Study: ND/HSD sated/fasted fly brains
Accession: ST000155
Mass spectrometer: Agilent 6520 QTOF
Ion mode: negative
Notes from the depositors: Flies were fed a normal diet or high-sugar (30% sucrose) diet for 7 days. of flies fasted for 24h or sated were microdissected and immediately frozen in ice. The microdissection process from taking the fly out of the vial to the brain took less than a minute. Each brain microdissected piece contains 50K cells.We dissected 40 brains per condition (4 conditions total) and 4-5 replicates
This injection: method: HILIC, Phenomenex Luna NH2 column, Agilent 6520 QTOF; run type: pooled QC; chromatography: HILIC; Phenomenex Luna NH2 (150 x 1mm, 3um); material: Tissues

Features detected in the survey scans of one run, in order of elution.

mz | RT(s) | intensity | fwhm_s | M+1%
294.890 | 2059 | 7.4e2 | 10 | -
958.973 | 2064 | 9.1e2 | 39 | -
330.915 | 2064 | 7.6e2 | 41 | -
141.016 | 2064 | 7.0e2 | 34 | -
370.868 | 2065 | 1.1e3 | 55 | -
257.925 | 2065 | 1.0e3 | 34 | -
193.054 | 2067 | 1.2e3 | 27 | -
194.902 | 2067 | 7.6e2 | 11 | -
253.020 | 2068 | 1.2e3 | 89 | -
249.021 | 2068 | 1.0e3 | 7 | -
199.170 | 2069 | 7.5e2 | 52 | -
1010.020 | 2070 | 7.1e2 | 16 | -
247.051 | 2071 | 1.4e3 | 10 | -
227.201 | 2071 | 9.2e2 | 26 | -
293.889 | 2073 | 7.3e2 | 18 | -
272.880 | 2073 | 7.0e2 | 24 | -
176.927 | 2074 | 7.3e2 | 8 | -
318.887 | 2075 | 8.6e2 | 65 | -
969.008 | 2076 | 1.0e3 | 7 | -
120.039 | 2076 | 9.8e2 | 27 | -
285.100 | 2077 | 2.0e3 | 24 | -
150.936 | 2077 | 7.8e2 | 14 | -
358.879 | 2080 | 8.4e2 | 28 | -
439.875 | 2080 | 6.9e2 | 50 | -
294.891 | 2082 | 7.4e2 | 14 | -
414.874 | 2086 | 1.8e3 | 84 | -
293.892 | 2088 | 7.4e2 | 32 | -
194.937 | 2089 | 1.6e3 | 46 | -
233.045 | 2089 | 1.3e3 | 63 | -
177.041 | 2090 | 1.2e3 | 73 | -
249.026 | 2091 | 1.4e3 | 7 | -
234.923 | 2091 | 1.1e3 | 30 | -
209.066 | 2091 | 9.0e2 | 31 | -
156.946 | 2092 | 1.5e3 | 74 | -
517.849 | 2092 | 7.8e2 | 47 | -
214.912 | 2092 | 7.7e2 | 46 | -
150.934 | 2092 | 7.5e2 | 22 | -
312.904 | 2094 | 1.3e3 | 12 | -
212.911 | 2095 | 7.3e2 | 18 | -
358.878 | 2101 | 7.3e2 | 30 | -
352.858 | 2103 | 1.2e3 | 35 | -
285.048 | 2103 | 1.2e3 | 5 | -
293.892 | 2103 | 8.5e2 | 15 | -
274.880 | 2104 | 1.1e3 | 50 | -
120.039 | 2104 | 9.1e2 | 13 | -
274.883 | 2106 | 1.0e3 | 13 | -
261.058 | 2106 | 7.1e2 | 33 | -
257.926 | 2107 | 7.5e2 | 13 | -
352.853 | 2108 | 1.1e3 | 8 | -
192.903 | 2109 | 1.0e3 | 64 | -
247.048 | 2112 | 1.3e3 | 35 | -
249.025 | 2113 | 1.1e3 | 7 | -
176.928 | 2113 | 7.3e2 | 21 | -
412.822 | 2114 | 1.3e3 | 15 | -
120.036 | 2114 | 8.7e2 | 8 | -
457.828 | 2114 | 7.0e2 | 35 | -
318.884 | 2115 | 7.0e2 | 8 | -
193.055 | 2117 | 1.1e3 | 12 | -
356.992 | 2117 | 1.0e3 | 10 | 26
115.077 | 2117 | 9.6e2 | 57 | -
807.991 | 2118 | 8.3e2 | 26 | -
417.075 | 2121 | 7.2e2 | 37 | -
233.045 | 2123 | 1.2e3 | 13 | -
249.030 | 2123 | 9.5e2 | 6 | -
247.045 | 2129 | 1.5e3 | 8 | -
214.912 | 2129 | 7.2e2 | 6 | -
233.043 | 2130 | 1.0e3 | 7 | -
370.869 | 2130 | 9.6e2 | 15 | -
210.926 | 2132 | 2.5e3 | 14 | -
253.022 | 2133 | 8.9e2 | 10 | -
358.880 | 2133 | 7.9e2 | 14 | -
356.997 | 2134 | 1.1e3 | 11 | -
380.904 | 2134 | 9.0e2 | 9 | -
186.973 | 2135 | 1.1e3 | 46 | -
141.015 | 2135 | 8.9e2 | 26 | -
312.906 | 2136 | 1.6e3 | 57 | -
257.924 | 2136 | 1.1e3 | 38 | -
209.070 | 2137 | 7.6e2 | 12 | -
235.180 | 2137 | 7.2e2 | 10 | -
293.892 | 2138 | 7.4e2 | 57 | -
318.889 | 2140 | 8.1e2 | 35 | -
176.043 | 2142 | 2.0e3 | 9 | -
370.868 | 2142 | 1.1e3 | 16 | -
330.915 | 2142 | 7.4e2 | 41 | -
168.962 | 2143 | 7.0e2 | 6 | -
249.020 | 2144 | 1.3e3 | 11 | -
253.020 | 2144 | 9.6e2 | 5 | -
352.856 | 2145 | 1.4e3 | 46 | -
227.201 | 2145 | 8.1e2 | 29 | -
209.069 | 2146 | 9.6e2 | 7 | -
247.050 | 2148 | 1.3e3 | 10 | -
234.921 | 2149 | 1.0e3 | 41 | -
253.020 | 2155 | 1.1e3 | 11 | -
257.926 | 2155 | 1.0e3 | 22 | -
177.042 | 2155 | 9.6e2 | 14 | -
234.923 | 2155 | 9.5e2 | 25 | -
114.925 | 2158 | 7.7e2 | 17 | -
358.878 | 2159 | 8.1e2 | 28 | -
247.049 | 2162 | 1.3e3 | 13 | -
209.070 | 2163 | 8.3e2 | 13 | -
253.023 | 2164 | 7.7e2 | 8 | -
274.881 | 2165 | 9.9e2 | 37 | -
249.023 | 2166 | 1.0e3 | 20 | -
356.997 | 2175 | 1.1e3 | 18 | -
234.924 | 2175 | 1.0e3 | 11 | -
214.912 | 2177 | 8.4e2 | 12 | -
352.854 | 2179 | 1.2e3 | 17 | -
312.907 | 2179 | 1.2e3 | 36 | -
120.038 | 2180 | 9.8e2 | 85 | -
318.887 | 2181 | 9.5e2 | 46 | -
209.068 | 2181 | 9.2e2 | 27 | -
259.922 | 2181 | 7.2e2 | 13 | -
253.020 | 2184 | 9.3e2 | 19 | -
247.046 | 2186 | 1.7e3 | 39 | -
417.074 | 2186 | 9.1e2 | 29 | -
134.971 | 2187 | 7.3e2 | 10 | -
212.074 | 2188 | 7.0e2 | 54 | -
156.946 | 2189 | 1.3e3 | 33 | -
194.903 | 2190 | 7.8e2 | 10 | -
247.050 | 2194 | 1.5e3 | 15 | -
691.971 | 2195 | 1.1e3 | 10 | -
275.106 | 2195 | 7.3e2 | 10 | -
235.181 | 2195 | 7.2e2 | 15 | -
257.923 | 2196 | 1.1e3 | 49 | -
249.025 | 2198 | 1.2e3 | 15 | -
209.933 | 2198 | 7.7e2 | 14 | -
293.889 | 2200 | 7.4e2 | 20 | -
186.975 | 2205 | 1.0e3 | 26 | -
233.043 | 2207 | 1.3e3 | 16 | -
212.916 | 2207 | 7.5e2 | 9 | -
312.906 | 2208 | 1.2e3 | 27 | -
120.040 | 2208 | 8.7e2 | 9 | -
